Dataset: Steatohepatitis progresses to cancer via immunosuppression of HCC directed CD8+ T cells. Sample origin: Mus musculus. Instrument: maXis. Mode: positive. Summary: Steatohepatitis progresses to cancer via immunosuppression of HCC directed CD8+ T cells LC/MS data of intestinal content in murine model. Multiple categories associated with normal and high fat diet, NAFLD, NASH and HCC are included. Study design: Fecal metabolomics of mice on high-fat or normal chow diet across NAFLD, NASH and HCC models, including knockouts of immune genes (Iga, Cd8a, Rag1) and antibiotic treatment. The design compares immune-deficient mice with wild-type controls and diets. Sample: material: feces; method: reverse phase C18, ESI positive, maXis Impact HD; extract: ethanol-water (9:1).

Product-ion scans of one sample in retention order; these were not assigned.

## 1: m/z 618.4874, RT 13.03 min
(149.099; 5)
(186.094; 5)
(188.109; 4)
(204.102; 8)
(216.138; 16)
(217.146; 12)
(336.162; 10)
(418.240; 4)
(602.453; 6)
(603.469; 5)
(615.573; 13)
(616.471; 72)
(616.586; 8)
(618.487; 100)

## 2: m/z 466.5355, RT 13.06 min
(160.063; 3)
(189.128; 5)
(209.086; 4)
(223.135; 3)
(230.989; 3)
(252.130; 8)
(254.239; 5)
(262.107; 4)
(267.156; 8)
(357.201; 4)
(371.154; 4)
(432.906; 3)
(464.481; 9)
(466.535; 100)

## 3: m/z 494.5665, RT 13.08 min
(139.008; 3)
(161.018; 3)
(239.276; 3)
(280.297; 2)
(281.817; 3)
(310.061; 3)
(416.312; 3)
(453.332; 10)
(489.804; 5)
(491.333; 4)
(492.302; 2)
(492.509; 2)
(492.559; 4)
(494.567; 100)

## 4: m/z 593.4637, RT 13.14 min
(145.029; 6)
(177.056; 56)
(178.063; 4)
(195.066; 100)
(196.070; 13)
(231.208; 4)
(309.333; 4)
(310.313; 8)
(399.400; 17)
(511.282; 7)
(512.297; 6)
(590.547; 4)
(590.740; 6)
(591.407; 6)

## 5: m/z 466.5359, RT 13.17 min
(109.102; 5)
(123.076; 4)
(132.097; 6)
(158.963; 4)
(214.213; 4)
(251.124; 4)
(254.152; 6)
(291.164; 4)
(352.085; 4)
(383.779; 4)
(448.345; 5)
(449.429; 4)
(463.377; 7)
(466.533; 100)

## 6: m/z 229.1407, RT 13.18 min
(130.089; 4)
(181.980; 4)
(185.892; 6)
(229.141; 100)

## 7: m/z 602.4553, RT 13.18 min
(204.104; 13)
(282.242; 7)
(309.207; 8)
(322.138; 19)
(323.154; 7)
(348.168; 8)
(373.191; 8)
(474.290; 8)
(516.747; 8)
(572.401; 10)
(588.440; 9)
(599.459; 9)
(600.486; 13)
(602.453; 100)

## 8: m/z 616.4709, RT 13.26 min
(149.094; 12)
(191.110; 6)
(201.121; 11)
(216.140; 15)
(217.146; 9)
(337.166; 11)
(391.213; 7)
(405.231; 6)
(419.244; 6)
(446.274; 7)
(460.273; 7)
(488.318; 9)
(530.367; 7)
(616.473; 100)

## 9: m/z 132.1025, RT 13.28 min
(86.097; 66)
(115.952; 7)
(121.964; 6)
(132.105; 100)

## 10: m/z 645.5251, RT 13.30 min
(121.100; 7)
(153.010; 6)
(173.112; 9)
(255.198; 6)
(277.179; 15)
(320.800; 6)
(340.295; 11)
(369.378; 8)
(370.358; 7)
(607.558; 7)
(642.526; 11)
(643.505; 12)
(643.539; 21)
(645.523; 100)

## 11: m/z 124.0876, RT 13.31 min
(123.050; 2)
(123.092; 35)
(123.957; 6)
(124.040; 10)
(124.088; 100)

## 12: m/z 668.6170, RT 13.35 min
(97.104; 11)
(216.140; 9)
(280.260; 20)
(298.279; 9)
(314.211; 9)
(369.351; 13)
(410.287; 16)
(524.482; 14)
(632.602; 17)
(650.606; 51)
(665.501; 14)
(666.231; 10)
(666.583; 12)
(668.613; 100)
